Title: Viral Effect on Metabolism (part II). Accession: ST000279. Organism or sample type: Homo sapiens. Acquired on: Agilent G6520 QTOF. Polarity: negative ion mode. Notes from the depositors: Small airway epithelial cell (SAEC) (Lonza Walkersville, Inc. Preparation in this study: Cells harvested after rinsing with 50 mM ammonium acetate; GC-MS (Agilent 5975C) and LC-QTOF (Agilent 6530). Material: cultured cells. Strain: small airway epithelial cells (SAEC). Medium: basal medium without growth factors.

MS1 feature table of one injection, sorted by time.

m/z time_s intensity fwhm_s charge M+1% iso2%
651.403 104 2.8e3 11 - - -
483.289 104 2.7e3 11 - - -
588.340 104 2.6e3 7 - - -
775.450 104 2.5e3 8 - - -
809.462 104 2.4e3 5 - - -
452.251 104 2.4e3 7 - - -
767.502 104 2.2e3 5 - - -
777.441 104 2.2e3 7 - - -
615.365 104 2.2e3 6 - - -
677.382 104 2.0e3 6 - - -
653.389 104 2.0e3 4 - - -
572.319 104 1.8e3 9 - - -
564.345 105 5.6e3 9 - - -
377.194 105 5.0e3 7 - - -
621.360 105 4.9e3 16 1 55 -
650.418 105 4.4e3 11 - - -
699.438 105 3.8e3 7 - - -
538.327 105 3.7e3 15 - - -
501.291 105 3.6e3 16 - - -
262.075 105 3.4e3 69 - - -
563.353 105 3.3e3 18 - - -
464.288 105 3.1e3 5 - - -
289.121 105 3.1e3 10 - - -
629.365 105 3.0e3 13 1 60 -
454.251 105 3.0e3 8 - - -
688.392 105 2.9e3 7 - - -
306.154 105 2.8e3 8 - - -
429.261 105 2.8e3 5 - - -
409.202 105 2.6e3 6 - - -
655.387 105 2.5e3 10 - - -
468.261 105 2.5e3 7 - - -
496.278 105 2.5e3 11 - - -
648.366 105 2.3e3 6 - - -
641.383 105 2.3e3 10 - - -
634.384 105 2.2e3 8 - - -
421.241 105 2.2e3 7 - - -
436.270 105 2.2e3 4 - - -
729.433 105 2.1e3 10 - - -
675.377 105 2.1e3 11 - - -
668.408 105 2.1e3 5 - - -
736.501 105 2.1e3 6 - - -
646.352 105 2.1e3 8 - - -
547.302 105 2.1e3 9 - - -
594.340 105 2.0e3 7 - - -
522.298 105 2.0e3 9 - - -
730.434 105 1.8e3 7 - - -
704.407 105 1.8e3 7 - - -
334.149 106 5.4e3 9 - - -
661.373 106 5.3e3 10 1 61 -
462.287 106 5.0e3 7 - - -
365.110 106 5.0e3 99 - - -
351.096 106 4.8e3 67 - - -
529.292 106 4.8e3 10 - - -
404.236 106 4.7e3 12 - - -
430.251 106 3.9e3 13 - - -
592.337 106 3.8e3 14 - - -
565.333 106 3.4e3 15 - - -
486.264 106 3.1e3 6 - - -
458.274 106 3.1e3 5 - - -
545.301 106 3.0e3 11 - - -
478.282 106 2.9e3 5 - - -
485.284 106 2.8e3 9 - - -
557.323 106 2.7e3 12 - - -
566.323 106 2.5e3 10 - - -
665.367 106 2.5e3 11 - - -
738.484 106 2.4e3 8 - - -
546.311 106 2.2e3 5 - - -
597.374 106 2.2e3 8 - - -
366.150 106 2.1e3 10 - - -
509.297 106 2.0e3 4 - - -
244.182 106 1.9e3 6 - - -
717.433 106 1.8e3 6 - - -
261.130 107 4.6e3 12 - - -
318.151 107 4.5e3 10 - - -
130.997 107 4.1e3 9 - - -
315.236 107 4.0e3 5 - - -
444.262 107 4.0e3 9 - - -
498.277 107 3.2e3 9 - - -
617.362 107 3.1e3 12 - - -
375.202 107 3.0e3 8 - - -
339.036 107 3.0e3 8 - - -
469.265 107 2.9e3 15 - - -
610.365 107 2.9e3 5 - - -
606.348 107 2.8e3 10 - - -
388.142 107 2.7e3 8 - - -
541.307 107 2.7e3 7 - - -
518.308 107 2.6e3 14 - - -
493.313 107 2.5e3 13 - - -
287.048 107 2.4e3 4 - - -
383.130 107 2.4e3 6 - - -
339.194 107 2.3e3 8 - - -
369.109 107 2.3e3 10 - - -
389.220 107 2.3e3 8 - - -
465.299 107 2.2e3 7 - - -
584.343 107 2.1e3 5 - - -
690.385 107 2.1e3 7 - - -
507.302 107 2.1e3 7 - - -
520.317 107 2.0e3 10 - - -
611.358 107 1.9e3 10 - - -
217.107 107 1.9e3 11 - - -
